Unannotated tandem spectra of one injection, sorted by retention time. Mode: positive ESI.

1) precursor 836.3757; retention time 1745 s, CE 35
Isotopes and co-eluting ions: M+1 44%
| m/z | rel. int. |
|---|---|
| 820.451 | 39 |
| 819.429 | 100 |
| 818.643 | 14 |
| 802.475 | 3 |
| 801.414 | 6 |
| 722.429 | 3 |
| 705.501 | 4 |
| 704.364 | 16 |
| 621.394 | 7 |
| 620.352 | 24 |
| 603.278 | 7 |
| 557.324 | 3 |
| 505.362 | 6 |
| 488.324 | 5 |
| 460.292 | 6 |
| 442.252 | 3 |
| 377.205 | 9 |
| 332.231 | 3 |

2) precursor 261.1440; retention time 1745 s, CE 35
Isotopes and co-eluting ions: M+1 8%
| m/z | rel. int. |
|---|---|
| 252.300 | 20 |
| 249.177 | 17 |
| 247.240 | 22 |
| 243.217 | 100 |
| 238.203 | 11 |
| 232.916 | 9 |
| 226.267 | 3 |
| 225.094 | 7 |
| 200.243 | 5 |
| 191.092 | 15 |
| 190.179 | 6 |
| 187.195 | 14 |
| 153.938 | 5 |
| 135.927 | 5 |
| 131.013 | 3 |
| 120.029 | 7 |

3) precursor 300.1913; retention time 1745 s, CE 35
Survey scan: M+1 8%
| m/z | rel. int. |
|---|---|
| 282.149 | 9 |
| 227.009 | 9 |
| 210.997 | 100 |
| 187.107 | 89 |
| 183.056 | 17 |

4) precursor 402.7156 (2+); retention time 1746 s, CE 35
| m/z | rel. int. |
|---|---|
| 657.402 | 3 |
| 561.335 | 2 |
| 558.351 | 100 |
| 443.399 | 3 |
| 393.778 | 3 |
| 393.083 | 3 |
| 362.184 | 3 |
| 327.022 | 2 |
| 246.993 | 28 |
| 244.253 | 2 |
| 219.079 | 19 |

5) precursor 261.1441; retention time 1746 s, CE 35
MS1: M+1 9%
| m/z | rel. int. |
|---|---|
| 252.853 | 5 |
| 252.089 | 8 |
| 246.941 | 11 |
| 244.126 | 18 |
| 243.078 | 100 |
| 241.070 | 9 |
| 239.293 | 6 |
| 236.810 | 19 |
| 228.840 | 4 |
| 222.985 | 13 |
| 219.116 | 8 |
| 214.871 | 18 |
| 211.089 | 3 |
| 202.121 | 10 |
| 201.149 | 7 |
| 147.918 | 5 |
| 129.832 | 8 |
| 128.966 | 14 |

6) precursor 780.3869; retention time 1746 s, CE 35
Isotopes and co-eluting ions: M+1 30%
| m/z | rel. int. |
|---|---|
| 763.390 | 3 |
| 762.297 | 36 |
| 744.492 | 10 |
| 675.416 | 7 |
| 664.764 | 2 |
| 637.235 | 3 |
| 536.231 | 2 |
| 437.345 | 100 |
| 419.310 | 7 |
| 332.291 | 3 |
| 243.116 | 5 |
| 225.090 | 3 |

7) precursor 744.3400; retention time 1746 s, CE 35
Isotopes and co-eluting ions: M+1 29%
| m/z | rel. int. |
|---|---|
| 727.370 | 38 |
| 726.248 | 90 |
| 709.428 | 10 |
| 708.495 | 17 |
| 687.500 | 10 |
| 686.781 | 8 |
| 629.249 | 19 |
| 598.452 | 22 |
| 597.322 | 56 |
| 579.210 | 51 |
| 551.366 | 19 |
| 514.194 | 9 |
| 500.349 | 45 |
| 486.307 | 29 |
| 466.186 | 15 |
| 387.167 | 22 |
| 369.164 | 9 |
| 358.262 | 100 |

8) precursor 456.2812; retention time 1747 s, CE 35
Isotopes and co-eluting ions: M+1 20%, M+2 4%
| m/z | rel. int. |
|---|---|
| 447.514 | 2 |
| 244.116 | 100 |
| 230.096 | 3 |
| 227.180 | 2 |

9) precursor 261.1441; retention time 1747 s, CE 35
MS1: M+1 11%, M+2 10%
| m/z | rel. int. |
|---|---|
| 252.730 | 7 |
| 251.964 | 14 |
| 243.169 | 100 |
| 238.299 | 2 |
| 214.127 | 2 |
| 147.992 | 3 |

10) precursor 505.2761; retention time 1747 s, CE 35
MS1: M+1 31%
| m/z | rel. int. |
|---|---|
| 497.429 | 9 |
| 496.448 | 4 |
| 495.480 | 7 |
| 488.350 | 65 |
| 487.352 | 26 |
| 486.229 | 14 |
| 478.095 | 4 |
| 470.404 | 6 |
| 469.306 | 7 |
| 391.270 | 6 |
| 263.206 | 59 |
| 243.108 | 100 |
| 226.106 | 92 |
| 225.096 | 35 |
| 209.157 | 36 |
| 208.103 | 13 |
| 198.135 | 10 |
| 184.097 | 9 |

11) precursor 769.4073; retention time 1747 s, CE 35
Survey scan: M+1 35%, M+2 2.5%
| m/z | rel. int. |
|---|---|
| 752.546 | 2 |
| 665.447 | 2 |
| 664.466 | 2 |
| 558.321 | 60 |
| 557.310 | 100 |

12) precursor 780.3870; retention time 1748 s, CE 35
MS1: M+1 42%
| m/z | rel. int. |
|---|---|
| 763.383 | 3 |
| 762.388 | 33 |
| 744.422 | 10 |
| 675.440 | 10 |
| 437.226 | 100 |
| 419.182 | 7 |
| 243.055 | 4 |
| 225.100 | 3 |

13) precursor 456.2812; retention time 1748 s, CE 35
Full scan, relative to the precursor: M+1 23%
| m/z | rel. int. |
|---|---|
| 446.659 | 4 |
| 244.106 | 100 |
| 230.126 | 3 |
| 227.112 | 2 |
| 147.030 | 2 |

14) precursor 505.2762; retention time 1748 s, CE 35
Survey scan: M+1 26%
| m/z | rel. int. |
|---|---|
| 496.942 | 4 |
| 496.161 | 10 |
| 488.410 | 68 |
| 487.309 | 25 |
| 470.376 | 6 |
| 391.418 | 8 |
| 373.396 | 4 |
| 340.227 | 6 |
| 323.144 | 4 |
| 263.115 | 54 |
| 243.060 | 100 |
| 226.159 | 78 |
| 225.230 | 35 |
| 209.118 | 28 |
| 208.095 | 7 |
| 198.133 | 9 |
| 191.007 | 5 |
| 184.057 | 6 |

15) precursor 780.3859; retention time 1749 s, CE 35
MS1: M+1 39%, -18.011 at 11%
| m/z | rel. int. |
|---|---|
| 762.391 | 40 |
| 744.444 | 9 |
| 718.484 | 2 |
| 675.479 | 8 |
| 536.356 | 2 |
| 437.276 | 100 |
| 419.341 | 7 |
| 340.146 | 2 |
| 332.233 | 2 |
| 243.125 | 3 |
| 225.148 | 2 |

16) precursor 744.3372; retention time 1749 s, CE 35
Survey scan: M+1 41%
| m/z | rel. int. |
|---|---|
| 727.362 | 10 |
| 726.373 | 50 |
| 725.771 | 8 |
| 708.318 | 7 |
| 687.508 | 9 |
| 598.345 | 7 |
| 597.339 | 38 |
| 579.243 | 84 |
| 551.281 | 28 |
| 522.583 | 5 |
| 500.313 | 10 |
| 486.334 | 20 |
| 470.295 | 5 |
| 468.409 | 11 |
| 466.288 | 16 |
| 387.170 | 12 |
| 369.119 | 13 |
| 358.250 | 100 |

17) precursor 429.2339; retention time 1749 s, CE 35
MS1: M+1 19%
| m/z | rel. int. |
|---|---|
| 418.002 | 20 |
| 411.839 | 3 |
| 401.949 | 30 |
| 354.126 | 3 |
| 344.280 | 5 |
| 246.110 | 15 |
| 245.109 | 100 |

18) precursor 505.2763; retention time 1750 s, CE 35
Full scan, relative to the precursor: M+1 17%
| m/z | rel. int. |
|---|---|
| 496.489 | 5 |
| 488.387 | 60 |
| 487.292 | 17 |
| 486.276 | 10 |
| 470.356 | 5 |
| 469.290 | 4 |
| 391.396 | 3 |
| 356.205 | 3 |
| 340.194 | 4 |
| 263.190 | 53 |
| 244.104 | 3 |
| 243.075 | 100 |
| 226.021 | 91 |
| 225.072 | 35 |
| 209.157 | 36 |
| 208.130 | 9 |
| 198.115 | 10 |
| 184.174 | 6 |

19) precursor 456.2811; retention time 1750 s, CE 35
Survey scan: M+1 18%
| m/z | rel. int. |
|---|---|
| 447.475 | 2 |
| 446.738 | 3 |
| 341.174 | 2 |
| 244.193 | 100 |
| 230.176 | 4 |
| 227.075 | 2 |

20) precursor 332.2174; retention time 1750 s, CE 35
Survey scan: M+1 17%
| m/z | rel. int. |
|---|---|
| 325.786 | 23 |
| 323.363 | 10 |
| 314.262 | 100 |
| 308.889 | 5 |
| 306.347 | 14 |
| 287.292 | 19 |
| 283.907 | 5 |
| 274.865 | 5 |
| 263.266 | 8 |
| 261.164 | 29 |
| 248.111 | 7 |
| 242.935 | 39 |
| 227.127 | 91 |
| 213.142 | 43 |
| 201.051 | 13 |
| 157.065 | 6 |
| 146.852 | 6 |
| 131.859 | 9 |

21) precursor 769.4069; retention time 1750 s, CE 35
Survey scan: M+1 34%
| m/z | rel. int. |
|---|---|
| 752.434 | 3 |
| 665.493 | 3 |
| 558.431 | 76 |
| 557.337 | 100 |

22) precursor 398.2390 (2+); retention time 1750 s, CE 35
| m/z | rel. int. |
|---|---|
| 611.344 | 32 |
| 566.452 | 3 |
| 530.272 | 3 |
| 516.965 | 4 |
| 503.069 | 2 |
| 502.102 | 2 |
| 482.722 | 4 |
| 479.131 | 2 |
| 391.923 | 4 |
| 389.155 | 19 |
| 381.133 | 2 |
| 380.128 | 9 |
| 358.621 | 4 |
| 306.311 | 100 |
| 229.362 | 3 |
| 185.182 | 3 |
| 157.065 | 4 |

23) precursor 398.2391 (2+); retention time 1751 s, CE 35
| m/z | rel. int. |
|---|---|
| 611.340 | 30 |
| 389.043 | 12 |
| 380.084 | 5 |
| 306.209 | 100 |
| 184.995 | 5 |

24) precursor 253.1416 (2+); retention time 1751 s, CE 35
| m/z | rel. int. |
|---|---|
| 488.240 | 4 |
| 471.360 | 26 |
| 446.320 | 3 |
| 391.334 | 6 |
| 263.129 | 5 |
| 244.503 | 100 |
| 243.089 | 3 |
| 236.068 | 64 |
| 235.103 | 11 |
| 230.206 | 14 |
| 225.195 | 3 |
| 223.568 | 30 |
| 221.643 | 2 |
| 207.045 | 7 |
| 166.093 | 12 |

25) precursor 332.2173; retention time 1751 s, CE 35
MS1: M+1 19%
| m/z | rel. int. |
|---|---|
| 325.841 | 35 |
| 314.275 | 100 |
| 313.370 | 30 |
| 312.276 | 59 |
| 310.233 | 26 |
| 296.232 | 17 |
| 287.135 | 47 |
| 279.099 | 13 |
| 261.206 | 32 |
| 257.139 | 29 |
| 244.212 | 20 |
| 227.090 | 23 |
| 214.929 | 46 |
| 213.884 | 17 |
| 213.132 | 46 |
| 201.006 | 14 |
| 187.077 | 25 |
| 185.063 | 15 |

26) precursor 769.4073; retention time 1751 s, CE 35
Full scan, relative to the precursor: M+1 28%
| m/z | rel. int. |
|---|---|
| 752.446 | 4 |
| 665.501 | 3 |
| 558.339 | 100 |
| 557.391 | 88 |
| 556.769 | 5 |

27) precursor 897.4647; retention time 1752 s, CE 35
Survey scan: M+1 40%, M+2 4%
| m/z | rel. int. |
|---|---|
| 751.507 | 3 |
| 685.405 | 100 |

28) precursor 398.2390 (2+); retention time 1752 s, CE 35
| m/z | rel. int. |
|---|---|
| 611.429 | 30 |
| 306.233 | 100 |
| 184.943 | 5 |

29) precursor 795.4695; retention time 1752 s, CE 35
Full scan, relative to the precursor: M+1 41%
| m/z | rel. int. |
|---|---|
| 778.590 | 14 |
| 777.376 | 5 |
| 680.272 | 7 |
| 663.388 | 25 |
| 662.387 | 14 |
| 623.330 | 15 |
| 611.376 | 92 |
| 606.437 | 9 |
| 594.513 | 8 |
| 495.384 | 9 |
| 478.289 | 8 |
| 450.192 | 5 |
| 439.382 | 100 |
| 422.285 | 7 |
| 421.226 | 4 |
| 381.118 | 3 |
| 311.240 | 11 |
| 243.118 | 7 |

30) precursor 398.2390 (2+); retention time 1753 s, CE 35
| m/z | rel. int. |
|---|---|
| 612.472 | 4 |
| 611.400 | 24 |
| 306.303 | 100 |
| 185.052 | 5 |

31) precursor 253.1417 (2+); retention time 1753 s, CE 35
| m/z | rel. int. |
|---|---|
| 488.230 | 3 |
| 471.263 | 25 |
| 446.395 | 4 |
| 391.303 | 6 |
| 263.128 | 7 |
| 244.562 | 100 |
| 243.204 | 4 |
| 236.194 | 63 |
| 235.128 | 9 |
| 230.143 | 13 |
| 226.154 | 3 |
| 225.064 | 2 |
| 223.599 | 36 |
| 207.134 | 7 |
| 166.126 | 10 |

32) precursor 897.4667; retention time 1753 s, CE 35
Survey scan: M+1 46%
| m/z | rel. int. |
|---|---|
| 751.471 | 2 |
| 685.402 | 100 |

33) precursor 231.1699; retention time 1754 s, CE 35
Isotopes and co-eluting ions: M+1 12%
| m/z | rel. int. |
|---|---|
| 213.078 | 35 |
| 202.942 | 3 |
| 185.055 | 40 |
| 131.983 | 4 |
| 117.971 | 5 |
| 85.987 | 100 |
| 72.035 | 2 |
| 68.970 | 2 |

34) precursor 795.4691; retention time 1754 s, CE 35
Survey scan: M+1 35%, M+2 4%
| m/z | rel. int. |
|---|---|
| 778.526 | 17 |
| 777.457 | 3 |
| 720.540 | 3 |
| 680.406 | 5 |
| 663.364 | 20 |
| 662.319 | 8 |
| 623.327 | 20 |
| 611.445 | 91 |
| 606.438 | 10 |
| 594.486 | 6 |
| 495.367 | 9 |
| 478.243 | 7 |
| 439.307 | 100 |
| 422.307 | 7 |
| 415.314 | 3 |
| 382.236 | 3 |
| 311.154 | 10 |
| 243.114 | 7 |

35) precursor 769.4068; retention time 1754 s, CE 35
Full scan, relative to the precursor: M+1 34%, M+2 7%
| m/z | rel. int. |
|---|---|
| 664.400 | 2 |
| 557.352 | 100 |

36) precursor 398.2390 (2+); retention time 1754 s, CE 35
| m/z | rel. int. |
|---|---|
| 612.439 | 4 |
| 611.413 | 24 |
| 306.269 | 100 |
| 184.990 | 5 |

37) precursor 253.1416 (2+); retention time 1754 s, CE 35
| m/z | rel. int. |
|---|---|
| 488.199 | 2 |
| 471.249 | 26 |
| 446.264 | 3 |
| 391.346 | 5 |
| 263.250 | 6 |
| 244.539 | 100 |
| 243.251 | 3 |
| 236.088 | 63 |
| 235.106 | 9 |
| 230.132 | 15 |
| 226.061 | 3 |
| 225.041 | 3 |
| 223.615 | 30 |
| 207.123 | 6 |
| 165.963 | 14 |

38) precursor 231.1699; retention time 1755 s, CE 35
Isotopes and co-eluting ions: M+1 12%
| m/z | rel. int. |
|---|---|
| 213.024 | 36 |
| 185.041 | 36 |
| 131.996 | 3 |
| 118.035 | 4 |
| 85.971 | 100 |
| 71.978 | 2 |

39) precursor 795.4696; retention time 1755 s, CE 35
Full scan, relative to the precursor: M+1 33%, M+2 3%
| m/z | rel. int. |
|---|---|
| 778.485 | 15 |
| 777.474 | 5 |
| 680.246 | 6 |
| 663.345 | 19 |
| 662.300 | 10 |
| 645.353 | 3 |
| 623.404 | 19 |
| 611.352 | 100 |
| 606.306 | 8 |
| 605.495 | 3 |
| 594.404 | 7 |
| 495.279 | 8 |
| 478.338 | 9 |
| 450.284 | 4 |
| 439.329 | 100 |
| 422.390 | 6 |
| 311.244 | 11 |
| 243.209 | 7 |

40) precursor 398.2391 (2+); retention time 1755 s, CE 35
| m/z | rel. int. |
|---|---|
| 612.523 | 4 |
| 611.430 | 24 |
| 306.310 | 100 |
| 185.061 | 5 |

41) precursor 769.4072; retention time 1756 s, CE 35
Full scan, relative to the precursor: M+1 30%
| m/z | rel. int. |
|---|---|
| 557.310 | 100 |

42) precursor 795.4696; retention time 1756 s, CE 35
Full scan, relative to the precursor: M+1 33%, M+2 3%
| m/z | rel. int. |
|---|---|
| 779.437 | 7 |
| 778.321 | 13 |
| 664.315 | 4 |
| 663.350 | 6 |
| 624.514 | 6 |
| 623.306 | 21 |
| 612.387 | 25 |
| 611.390 | 93 |
| 606.421 | 9 |
| 594.433 | 7 |
| 495.280 | 10 |
| 478.256 | 9 |
| 450.284 | 5 |
| 440.377 | 20 |
| 439.305 | 100 |
| 422.392 | 7 |
| 311.145 | 9 |
| 243.174 | 6 |

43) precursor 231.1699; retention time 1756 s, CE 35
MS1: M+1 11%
| m/z | rel. int. |
|---|---|
| 213.048 | 36 |
| 185.071 | 48 |
| 118.022 | 5 |
| 85.987 | 100 |

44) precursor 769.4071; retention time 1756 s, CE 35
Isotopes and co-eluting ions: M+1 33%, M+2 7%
| m/z | rel. int. |
|---|---|
| 751.481 | 2 |
| 557.412 | 100 |

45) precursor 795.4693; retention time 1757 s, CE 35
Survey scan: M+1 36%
| m/z | rel. int. |
|---|---|
| 779.581 | 6 |
| 778.564 | 14 |
| 664.423 | 5 |
| 663.380 | 4 |
| 624.376 | 7 |
| 623.332 | 19 |
| 612.412 | 38 |
| 611.367 | 89 |
| 606.417 | 10 |
| 594.471 | 5 |
| 495.291 | 11 |
| 478.226 | 10 |
| 440.370 | 27 |
| 439.281 | 100 |
| 422.292 | 8 |
| 382.326 | 5 |
| 311.233 | 8 |
| 243.163 | 5 |

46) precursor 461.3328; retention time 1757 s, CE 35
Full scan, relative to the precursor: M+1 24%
| m/z | rel. int. |
|---|---|
| 451.850 | 46 |
| 443.410 | 100 |
| 442.478 | 85 |
| 437.960 | 48 |
| 424.865 | 47 |
| 417.331 | 22 |
| 414.834 | 26 |
| 411.400 | 24 |
| 404.955 | 31 |
| 404.236 | 28 |
| 387.440 | 23 |
| 378.353 | 29 |
| 377.128 | 23 |
| 342.165 | 21 |
| 288.305 | 23 |
| 261.232 | 22 |
| 260.157 | 40 |
| 242.168 | 22 |

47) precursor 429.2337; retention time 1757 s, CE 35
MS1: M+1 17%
| m/z | rel. int. |
|---|---|
| 420.919 | 5 |
| 418.039 | 16 |
| 412.003 | 2 |
| 401.893 | 25 |
| 355.180 | 3 |
| 354.194 | 3 |
| 344.305 | 3 |
| 246.183 | 20 |
| 245.090 | 100 |

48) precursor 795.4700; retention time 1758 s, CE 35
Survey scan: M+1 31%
| m/z | rel. int. |
|---|---|
| 779.554 | 11 |
| 778.530 | 12 |
| 664.332 | 7 |
| 663.321 | 5 |
| 624.430 | 5 |
| 623.334 | 26 |
| 612.451 | 31 |
| 611.420 | 94 |
| 606.378 | 8 |
| 595.380 | 5 |
| 594.301 | 5 |
| 495.265 | 8 |
| 478.298 | 9 |
| 440.285 | 26 |
| 439.302 | 100 |
| 422.407 | 9 |
| 311.227 | 10 |
| 243.093 | 6 |

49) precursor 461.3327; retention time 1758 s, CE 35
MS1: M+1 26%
| m/z | rel. int. |
|---|---|
| 452.433 | 58 |
| 451.532 | 29 |
| 444.342 | 17 |
| 443.393 | 100 |
| 442.670 | 41 |
| 432.272 | 27 |
| 429.814 | 17 |
| 427.086 | 28 |
| 423.893 | 24 |
| 417.662 | 18 |
| 413.033 | 27 |
| 353.826 | 24 |
| 342.200 | 22 |
| 325.309 | 19 |
| 314.205 | 30 |
| 313.374 | 34 |
| 249.251 | 24 |
| 226.761 | 24 |

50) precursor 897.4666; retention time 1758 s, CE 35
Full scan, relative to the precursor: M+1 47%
| m/z | rel. int. |
|---|---|
| 751.541 | 2 |
| 685.501 | 100 |

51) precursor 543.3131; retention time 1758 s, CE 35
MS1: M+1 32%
| m/z | rel. int. |
|---|---|
| 534.582 | 11 |
| 533.743 | 10 |
| 525.440 | 35 |
| 524.390 | 6 |
| 516.978 | 8 |
| 516.076 | 83 |
| 507.320 | 3 |
| 485.275 | 5 |
| 484.209 | 12 |
| 468.232 | 4 |
| 427.988 | 3 |
| 418.794 | 3 |
| 397.294 | 4 |
| 343.320 | 15 |
| 331.229 | 20 |
| 244.119 | 100 |
| 230.202 | 26 |
| 227.196 | 6 |

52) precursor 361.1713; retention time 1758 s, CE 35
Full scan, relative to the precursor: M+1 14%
| m/z | rel. int. |
|---|---|
| 354.743 | 3 |
| 353.179 | 3 |
| 344.072 | 3 |
| 343.050 | 100 |
| 325.081 | 68 |
| 315.182 | 13 |
| 305.179 | 11 |
| 297.182 | 59 |
| 248.167 | 3 |
| 230.031 | 28 |
| 228.046 | 4 |
| 227.057 | 2 |
| 214.044 | 4 |
| 213.006 | 13 |
| 211.949 | 3 |
| 189.044 | 7 |
| 185.134 | 3 |
| 173.007 | 4 |

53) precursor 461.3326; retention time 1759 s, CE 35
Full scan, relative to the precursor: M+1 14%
| m/z | rel. int. |
|---|---|
| 452.087 | 90 |
| 443.269 | 100 |
| 442.402 | 19 |
| 432.018 | 39 |
| 425.445 | 16 |
| 412.243 | 26 |
| 405.836 | 19 |
| 404.955 | 15 |
| 396.320 | 38 |
| 387.933 | 19 |
| 366.954 | 26 |
| 359.365 | 20 |
| 353.132 | 22 |
| 349.696 | 21 |
| 347.302 | 26 |
| 344.330 | 45 |
| 325.007 | 21 |
| 260.110 | 22 |

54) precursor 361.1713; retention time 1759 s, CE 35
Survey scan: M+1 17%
| m/z | rel. int. |
|---|---|
| 353.313 | 3 |
| 351.869 | 10 |
| 343.110 | 100 |
| 325.035 | 87 |
| 315.241 | 18 |
| 305.317 | 18 |
| 297.108 | 67 |
| 272.174 | 3 |
| 271.167 | 2 |
| 248.068 | 3 |
| 230.131 | 29 |
| 227.158 | 5 |
| 214.025 | 3 |
| 213.024 | 15 |
| 211.845 | 4 |
| 189.077 | 7 |
| 185.032 | 4 |
| 172.959 | 3 |

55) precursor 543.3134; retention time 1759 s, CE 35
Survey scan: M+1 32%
| m/z | rel. int. |
|---|---|
| 534.683 | 10 |
| 533.740 | 12 |
| 526.109 | 5 |
| 525.373 | 29 |
| 524.393 | 7 |
| 516.996 | 9 |
| 516.047 | 84 |
| 507.414 | 4 |
| 485.162 | 5 |
| 484.121 | 12 |
| 430.334 | 4 |
| 419.036 | 5 |
| 397.264 | 5 |
| 343.233 | 14 |
| 331.258 | 20 |
| 244.110 | 100 |
| 230.208 | 26 |
| 227.186 | 7 |

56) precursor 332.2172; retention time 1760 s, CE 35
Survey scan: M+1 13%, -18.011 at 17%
| m/z | rel. int. |
|---|---|
| 323.380 | 55 |
| 322.765 | 100 |
| 320.149 | 42 |
| 317.759 | 14 |
| 315.102 | 25 |
| 314.299 | 51 |
| 308.862 | 22 |
| 298.870 | 18 |
| 287.257 | 15 |
| 265.280 | 14 |
| 258.775 | 12 |
| 243.069 | 13 |
| 235.296 | 13 |
| 227.042 | 24 |
| 216.256 | 15 |
| 213.057 | 19 |
| 139.141 | 26 |
| 129.959 | 22 |

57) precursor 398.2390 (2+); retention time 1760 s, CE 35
| m/z | rel. int. |
|---|---|
| 612.436 | 21 |
| 611.422 | 10 |
| 306.631 | 100 |
| 185.065 | 4 |

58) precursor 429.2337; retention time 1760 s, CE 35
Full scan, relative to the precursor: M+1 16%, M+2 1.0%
| m/z | rel. int. |
|---|---|
| 245.076 | 100 |

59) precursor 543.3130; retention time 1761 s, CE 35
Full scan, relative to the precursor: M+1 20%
| m/z | rel. int. |
|---|---|
| 534.131 | 12 |
| 526.385 | 4 |
| 525.354 | 27 |
| 524.253 | 4 |
| 517.030 | 7 |
| 516.033 | 73 |
| 507.172 | 4 |
| 485.213 | 4 |
| 484.240 | 5 |
| 468.463 | 4 |
| 436.467 | 7 |
| 427.879 | 4 |
| 397.312 | 4 |
| 343.367 | 15 |
| 331.262 | 19 |
| 244.120 | 100 |
| 230.071 | 26 |
| 227.149 | 7 |

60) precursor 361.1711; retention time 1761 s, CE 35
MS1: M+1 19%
| m/z | rel. int. |
|---|---|
| 353.335 | 3 |
| 351.404 | 4 |
| 344.103 | 4 |
| 343.261 | 100 |
| 337.986 | 4 |
| 325.078 | 77 |
| 315.210 | 16 |
| 305.314 | 43 |
| 304.214 | 4 |
| 297.157 | 70 |
| 272.193 | 7 |
| 248.218 | 3 |
| 230.072 | 28 |
| 228.149 | 4 |
| 227.102 | 7 |
| 213.028 | 14 |
| 211.973 | 4 |
| 189.089 | 9 |

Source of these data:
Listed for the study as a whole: food metagenome, blank sample
Acquired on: LTQ-FT (Thermo Fisher Scientific)
Sample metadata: food: Natto; organism: food metagenome
Data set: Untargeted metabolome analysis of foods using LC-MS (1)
